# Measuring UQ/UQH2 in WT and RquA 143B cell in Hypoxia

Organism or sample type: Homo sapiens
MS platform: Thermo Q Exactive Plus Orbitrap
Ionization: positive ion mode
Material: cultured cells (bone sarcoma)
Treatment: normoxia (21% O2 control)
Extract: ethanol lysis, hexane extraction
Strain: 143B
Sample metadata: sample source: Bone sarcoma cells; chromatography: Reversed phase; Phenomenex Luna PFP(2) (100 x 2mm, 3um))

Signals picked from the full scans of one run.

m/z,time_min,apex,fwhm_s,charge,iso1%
906.615,2.07,4.8e4,2,-,-
889.575,2.07,5.4e4,3,-,-
732.284,2.07,4.7e4,1,-,-
839.648,2.07,9.3e4,13,-,-
658.563,2.07,4.1e4,0,-,-
630.620,2.08,1.9e5,1,1,54
633.639,2.08,1.3e5,1,-,-
685.435,2.08,1.1e5,1,-,-
601.521,2.08,6.7e4,0,-,-
712.524,2.08,4.7e4,17,-,-
843.666,2.08,1.0e5,3,-,-
680.490,2.08,4.0e4,2,-,-
654.557,2.09,4.3e4,15,-,-
802.668,2.09,1.4e5,21,-,-
906.604,2.09,4.1e4,1,-,-
818.591,2.09,1.1e5,5,-,-
852.687,2.09,6.3e4,1,-,-
890.660,2.09,6.0e4,11,-,-
676.628,2.10,4.1e4,2,-,-
682.575,2.10,4.0e4,3,-,-
817.696,2.10,1.9e5,1,-,-
741.547,2.10,8.5e4,2,-,-
868.675,2.10,7.4e4,5,-,-
663.570,2.10,1.4e5,2,-,-
681.581,2.10,7.5e4,2,-,-
706.867,2.10,4.0e4,1,-,-
852.671,2.10,5.7e4,1,-,-
848.661,2.10,1.3e5,11,-,-
850.666,2.10,9.1e4,8,-,-
840.669,2.10,7.0e4,3,-,-
739.537,2.11,4.9e4,3,-,-
723.598,2.11,4.3e4,5,-,-
918.693,2.11,3.4e4,2,-,-
647.454,2.11,9.5e4,1,-,-
863.643,2.11,6.2e4,1,-,-
658.555,2.11,5.9e4,1,-,-
892.679,2.11,4.2e4,7,-,-
857.576,2.11,3.4e4,1,-,-
803.658,2.11,6.2e4,3,-,-
890.682,2.11,6.1e4,1,-,-
791.578,2.12,1.4e5,2,-,-
869.685,2.12,3.6e4,7,-,-
831.563,2.12,5.1e4,1,-,-
891.666,2.12,3.8e4,3,-,-
866.658,2.12,5.0e4,1,-,-
674.528,2.12,3.5e4,1,-,-
602.523,2.12,3.3e4,1,-,-
855.567,2.13,1.3e5,26,-,-
661.528,2.13,4.7e4,8,-,-
885.543,2.13,3.7e4,3,-,-
818.597,2.13,1.0e5,4,-,-
741.540,2.13,8.6e4,2,-,-
751.522,2.14,6.5e4,2,-,-
630.540,2.14,3.4e4,3,-,-
750.647,2.14,1.4e5,0,-,-
843.678,2.14,9.4e4,2,-,-
840.666,2.14,8.6e4,3,-,-
906.605,2.14,4.7e4,3,-,-
863.624,2.14,3.9e4,1,-,-
817.697,2.14,1.9e5,1,-,-
753.033,2.15,3.3e4,1,-,-
662.518,2.15,5.4e4,10,-,-
889.573,2.16,4.6e4,2,-,-
776.658,2.16,1.1e5,1,-,-
882.600,2.16,5.8e4,8,-,-
818.606,2.16,8.6e4,1,-,-
890.660,2.16,5.1e4,5,-,-
789.027,2.17,3.7e4,2,-,-
737.586,2.17,1.2e5,24,-,-
741.546,2.17,8.4e4,1,-,-
868.676,2.17,6.8e4,20,-,-
751.542,2.17,5.9e4,8,-,-
866.659,2.17,5.7e4,5,-,-
880.595,2.17,3.3e4,2,-,-
706.209,2.18,4.6e4,5,-,-
780.051,2.18,3.7e4,1,-,-
791.581,2.18,1.4e5,2,-,-
843.677,2.18,9.4e4,1,-,-
605.542,2.18,8.0e4,5,-,-
723.603,2.18,4.5e4,5,-,-
774.036,2.18,3.9e4,3,-,-
889.578,2.18,4.5e4,1,-,-
661.532,2.18,3.6e4,5,-,-
863.634,2.18,3.5e4,1,-,-
647.457,2.19,1.3e5,1,1,46
680.488,2.19,6.3e4,3,1,43
750.528,2.20,5.8e4,3,-,-
753.032,2.20,3.5e4,2,-,-
851.671,2.20,4.4e4,1,-,-
885.534,2.20,3.6e4,2,-,-
750.646,2.20,1.4e5,6,-,-
826.657,2.20,6.5e4,1,-,-
890.661,2.20,4.8e4,2,-,-
611.539,2.20,4.5e4,8,-,-
675.465,2.20,4.4e4,1,-,-
750.627,2.21,1.3e5,1,-,-
849.652,2.21,6.8e4,30,-,-
880.591,2.21,4.0e4,2,-,-
768.036,2.21,3.8e4,1,-,-
892.679,2.21,3.5e4,1,-,-
866.672,2.21,6.2e4,2,-,-
630.627,2.21,1.1e5,0,-,-
751.526,2.22,6.1e4,2,-,-
769.048,2.22,3.8e4,2,-,-
817.682,2.22,1.8e5,1,-,-
674.460,2.22,1.2e5,4,-,-
640.636,2.22,4.0e4,5,-,-
613.614,2.23,1.2e5,1,-,-
818.599,2.23,9.4e4,8,-,-
743.570,2.23,6.8e4,8,-,-
831.565,2.23,4.6e4,5,-,-
863.631,2.23,3.6e4,1,-,-
630.539,2.23,3.4e4,1,-,-
741.550,2.23,9.4e4,6,-,-
843.678,2.23,9.4e4,1,-,-
825.668,2.23,8.2e4,3,-,-
840.655,2.23,6.5e4,1,-,-
666.539,2.23,4.3e4,6,-,-
613.618,2.23,1.3e5,9,-,-
841.720,2.24,9.2e4,16,-,-
675.465,2.24,7.1e4,2,-,-
851.672,2.24,4.4e4,6,-,-
694.568,2.24,7.7e4,3,-,-
630.620,2.24,5.0e4,1,-,-
843.663,2.24,9.6e4,1,-,-
707.284,2.24,6.0e4,1,-,-
737.581,2.25,1.1e5,6,-,-
866.677,2.25,6.3e4,1,-,-
706.795,2.25,1.7e5,28,1,39
679.522,2.25,9.7e4,2,-,-
751.537,2.25,4.7e4,1,-,-
882.598,2.25,4.1e4,1,-,-
613.612,2.25,1.2e5,1,-,-
630.631,2.25,6.7e4,0,-,-
739.019,2.25,4.3e4,7,-,-
889.578,2.25,3.9e4,2,-,-
600.608,2.25,3.7e4,7,-,-
745.035,2.25,3.6e4,1,-,-
890.661,2.25,5.7e4,7,-,-
743.562,2.25,5.7e4,3,-,-
892.675,2.25,3.7e4,2,-,-
831.568,2.26,4.7e4,5,-,-
860.614,2.26,6.6e4,9,-,-
706.868,2.26,5.3e4,13,-,-
817.696,2.26,1.9e5,1,-,-
647.456,2.26,8.4e4,1,-,-
732.902,2.26,5.2e4,1,-,-
869.687,2.26,3.8e4,2,-,-
858.608,2.27,1.6e5,29,-,-
753.035,2.27,3.6e4,1,-,-
774.034,2.27,3.6e4,2,-,-
826.658,2.27,7.0e4,1,-,-
751.529,2.27,6.2e4,1,-,-
852.670,2.27,5.8e4,9,1,58
768.035,2.27,4.9e4,2,-,-
905.599,2.27,4.6e4,4,-,-
750.625,2.27,1.3e5,2,-,-
825.657,2.27,8.1e4,2,-,-
840.653,2.27,5.5e4,2,-,-
687.544,2.27,4.0e4,2,-,-
843.690,2.27,9.3e4,1,-,-
630.622,2.27,1.5e5,0,1,33
680.487,2.27,4.8e4,1,-,-
764.571,2.28,1.7e5,2,-,-
825.668,2.28,7.5e4,1,-,-
764.587,2.29,1.8e5,1,-,-
694.574,2.29,7.2e4,1,-,-
808.426,2.29,3.3e4,1,-,-
705.540,2.29,1.2e5,3,-,-
733.348,2.29,4.7e4,1,-,-
760.031,2.29,3.5e4,3,-,-
694.561,2.29,6.1e4,1,-,-
610.588,2.30,7.8e4,2,-,-
706.333,2.30,1.3e5,27,-,-
843.666,2.30,9.6e4,2,-,-
767.042,2.30,3.5e4,3,-,-
680.491,2.30,4.6e4,1,-,-
766.030,2.30,3.7e4,3,-,-
707.284,2.31,6.3e4,1,-,-
755.031,2.31,3.7e4,2,-,-
616.633,2.31,7.8e4,4,-,-
863.634,2.31,4.3e4,3,-,-
826.680,2.31,8.0e4,2,-,-
825.652,2.31,7.9e4,1,-,-
738.525,2.32,8.6e4,19,-,-
745.035,2.32,4.0e4,1,-,-
753.028,2.32,3.8e4,4,-,-
889.581,2.32,3.6e4,1,-,-
751.535,2.32,7.3e4,6,-,-
768.035,2.32,4.6e4,3,-,-
723.602,2.32,4.2e4,3,-,-
843.665,2.32,9.8e4,0,-,-
679.528,2.32,8.5e4,11,-,-
605.545,2.32,7.9e4,6,-,-
706.208,2.32,5.5e4,11,-,-
733.345,2.32,4.2e4,1,-,-
905.597,2.32,4.1e4,3,-,-
606.447,2.32,3.8e4,2,-,-
803.654,2.32,6.7e4,4,-,-
747.007,2.32,5.1e4,2,-,-
892.682,2.32,3.3e4,1,-,-
743.560,2.32,5.8e4,1,-,-
611.537,2.32,4.4e4,4,-,-
722.603,2.33,1.8e5,31,-,-
706.281,2.33,1.6e5,28,-,-
705.540,2.33,1.1e5,1,-,-
687.544,2.33,4.1e4,9,-,-
780.044,2.33,4.0e4,1,-,-
802.670,2.33,1.5e5,14,-,-
762.029,2.33,3.4e4,2,-,-
764.581,2.33,1.6e5,4,-,-
840.665,2.33,6.7e4,1,-,-
760.030,2.33,3.5e4,1,-,-
852.665,2.33,4.9e4,1,-,-
706.744,2.34,1.4e5,32,-,-
859.604,2.34,8.5e4,14,-,-
765.543,2.34,8.3e4,3,-,-
747.002,2.34,5.0e4,3,-,-
613.617,2.34,1.2e5,1,-,-
783.419,2.34,3.7e4,2,-,-
840.641,2.34,6.5e4,2,-,-
831.565,2.34,4.2e4,1,-,-
741.543,2.34,7.6e4,5,-,-
853.673,2.34,3.6e4,2,-,-
733.344,2.34,4.5e4,1,-,-
851.671,2.34,3.6e4,1,-,-
780.049,2.35,4.4e4,1,1,68
630.625,2.35,4.3e4,3,1,63
905.597,2.35,4.9e4,2,-,-
770.043,2.35,3.4e4,1,-,-
745.033,2.35,3.4e4,1,-,-
733.286,2.35,7.8e4,3,-,-
611.541,2.35,5.2e4,1,-,-
856.581,2.35,4.8e4,4,-,-
732.978,2.35,3.9e4,1,-,-
843.676,2.35,8.5e4,2,-,-
706.868,2.35,5.1e4,12,-,-
756.044,2.35,4.2e4,5,-,-
755.029,2.35,3.3e4,2,-,-
705.543,2.35,1.1e5,2,-,-
767.046,2.35,4.3e4,2,-,-
739.020,2.36,6.0e4,6,-,-
760.025,2.36,4.8e4,5,-,-
906.603,2.36,4.3e4,2,-,-
818.608,2.36,9.4e4,3,-,-
826.680,2.36,7.7e4,3,-,-
768.036,2.36,3.4e4,1,-,-
765.538,2.36,7.7e4,1,-,-
600.606,2.36,3.4e4,2,-,-
783.419,2.36,3.3e4,2,-,-
738.532,2.36,6.3e4,1,-,-
853.675,2.37,3.6e4,2,-,-
826.661,2.37,5.3e4,1,-,-
680.487,2.37,4.5e4,2,-,-
802.662,2.38,1.2e5,1,-,-
726.537,2.38,4.9e4,1,-,-
647.456,2.38,1.8e5,1,1,54
680.480,2.38,7.4e4,2,1,46
665.529,2.39,5.9e4,2,-,-
664.452,2.39,1.7e5,2,-,-
616.636,2.39,3.4e4,2,-,-
613.611,2.40,5.7e4,1,-,-
697.525,2.40,3.5e4,1,-,-
817.694,2.40,1.7e5,2,-,-
664.530,2.40,1.4e5,3,-,-
802.670,2.41,1.3e5,4,-,-
803.654,2.41,5.8e4,7,-,-
890.662,2.41,4.9e4,12,-,-
764.592,2.41,1.5e5,2,-,-
841.718,2.41,8.9e4,3,-,-
733.774,2.41,6.1e4,7,-,-
840.643,2.41,6.0e4,4,-,-
604.528,2.41,9.5e4,5,-,-
826.680,2.41,8.0e4,4,-,-
741.548,2.41,7.0e4,2,-,-
705.563,2.42,1.2e5,3,-,-
751.534,2.42,5.6e4,2,-,-
843.661,2.42,8.5e4,1,-,-
743.574,2.42,6.5e4,1,-,-
765.534,2.43,7.3e4,1,-,-
825.663,2.43,7.0e4,2,-,-
706.209,2.43,4.6e4,3,-,-
755.031,2.43,3.7e4,1,-,-
732.978,2.43,3.7e4,1,-,-
840.651,2.44,5.4e4,2,-,-
616.632,2.44,3.7e4,1,-,-
630.619,2.44,6.1e4,5,-,-
664.541,2.44,1.5e5,10,-,-
747.008,2.44,3.6e4,1,-,-
765.537,2.45,7.2e4,2,-,-
856.577,2.45,4.6e4,3,-,-
828.678,2.45,3.6e4,2,-,-
755.033,2.45,4.0e4,7,-,-
706.209,2.45,4.8e4,1,-,-
764.592,2.46,1.5e5,4,-,-
630.629,2.46,8.6e4,2,-,-
751.518,2.46,7.5e4,3,-,-
826.660,2.46,6.0e4,1,-,-
753.034,2.46,3.9e4,1,-,-
793.586,2.46,1.5e5,6,-,-
802.666,2.46,1.2e5,1,-,-
843.662,2.46,8.5e4,4,-,-
613.616,2.46,6.7e4,4,-,-
743.563,2.46,6.3e4,3,-,-
606.447,2.46,6.4e4,10,-,-
707.284,2.46,5.5e4,1,-,-
768.034,2.46,3.7e4,2,-,-
684.205,2.46,3.6e4,6,-,-
675.664,2.46,3.5e4,5,-,-
741.548,2.47,7.4e4,4,-,-
766.033,2.47,3.7e4,2,-,-
774.033,2.47,3.5e4,2,-,-
767.046,2.47,3.6e4,1,-,-
678.530,2.47,1.8e5,1,-,-
828.537,2.48,7.0e4,1,-,-
697.524,2.48,7.4e4,13,-,-
613.613,2.48,5.6e4,1,-,-
732.978,2.48,4.7e4,3,-,-
706.209,2.48,4.2e4,1,-,-
746.990,2.48,3.6e4,2,-,-
854.554,2.48,9.7e4,1,-,-
840.646,2.49,5.4e4,2,-,-
766.034,2.49,4.1e4,1,-,-
856.580,2.49,4.3e4,2,-,-
767.042,2.49,3.8e4,1,-,-
601.520,2.49,5.5e4,14,-,-
731.039,2.49,4.2e4,19,-,-
769.054,2.49,3.8e4,4,-,-
742.034,2.49,3.5e4,1,-,-
743.566,2.50,8.5e4,2,-,-
825.648,2.50,7.4e4,2,-,-
828.549,2.50,6.2e4,1,-,-
645.544,2.50,5.2e4,7,-,-
817.708,2.50,1.6e5,2,-,-
739.011,2.50,4.2e4,2,-,-
625.517,2.50,4.2e4,14,-,-
783.420,2.50,3.5e4,1,-,-
841.717,2.51,9.0e4,3,-,-
826.657,2.51,6.6e4,4,-,-
765.549,2.51,7.0e4,4,-,-
860.614,2.51,5.3e4,8,-,-
739.020,2.51,4.6e4,1,-,-
675.664,2.51,3.5e4,2,-,-
774.038,2.51,3.7e4,2,-,-
753.031,2.51,3.6e4,3,-,-
829.694,2.51,3.8e4,2,-,-
766.029,2.52,3.5e4,2,-,-
853.676,2.52,4.0e4,3,-,-
841.701,2.52,5.8e4,1,-,-
851.674,2.52,4.0e4,3,-,-
751.531,2.52,7.7e4,3,-,-
765.537,2.52,7.5e4,1,-,-
850.659,2.53,8.0e4,7,-,-
613.618,2.53,7.7e4,2,-,-
694.563,2.53,5.9e4,12,-,-
828.537,2.54,8.5e4,4,-,-
679.544,2.54,7.6e4,1,-,-
819.607,2.54,7.4e4,6,-,-
825.649,2.54,6.8e4,1,-,-
606.550,2.54,5.8e4,11,-,-
706.209,2.54,4.0e4,1,-,-
747.000,2.54,4.3e4,3,-,-
817.692,2.54,1.6e5,1,-,-
739.020,2.54,4.9e4,1,-,-
818.604,2.55,1.1e5,6,-,-
743.571,2.55,8.8e4,5,-,-
604.526,2.55,8.6e4,3,-,-
856.579,2.55,5.4e4,2,-,-
774.032,2.55,3.4e4,0,-,-
829.554,2.55,5.3e4,7,-,-
767.045,2.55,3.9e4,2,-,-
684.206,2.55,3.6e4,4,-,-
851.678,2.55,3.5e4,1,-,-
751.516,2.56,6.7e4,0,-,-
866.663,2.56,5.6e4,1,-,-
829.693,2.56,3.3e4,2,-,-
826.663,2.56,7.2e4,3,-,-
852.670,2.57,6.2e4,13,1,47
765.549,2.57,6.3e4,1,-,-
758.041,2.57,3.8e4,1,-,-
859.598,2.58,7.4e4,1,-,-
762.028,2.58,3.8e4,2,-,-
817.683,2.58,1.6e5,1,-,-
765.532,2.58,8.9e4,1,-,-
827.681,2.58,6.5e4,44,-,-
751.530,2.58,6.3e4,1,-,-
655.561,2.58,4.0e4,2,-,-
630.628,2.58,1.6e5,5,1,35
680.484,2.59,1.0e5,1,1,48
829.554,2.59,4.5e4,2,-,-
764.607,2.59,1.5e5,1,-,-
739.019,2.59,6.3e4,1,-,-
843.666,2.59,9.2e4,5,-,-
741.546,2.59,7.9e4,7,-,-
604.537,2.59,7.4e4,14,-,-
840.644,2.59,7.0e4,6,-,-
866.659,2.59,6.1e4,23,-,-
706.210,2.59,5.0e4,2,-,-
851.673,2.59,4.9e4,2,-,-
753.034,2.59,4.5e4,3,-,-
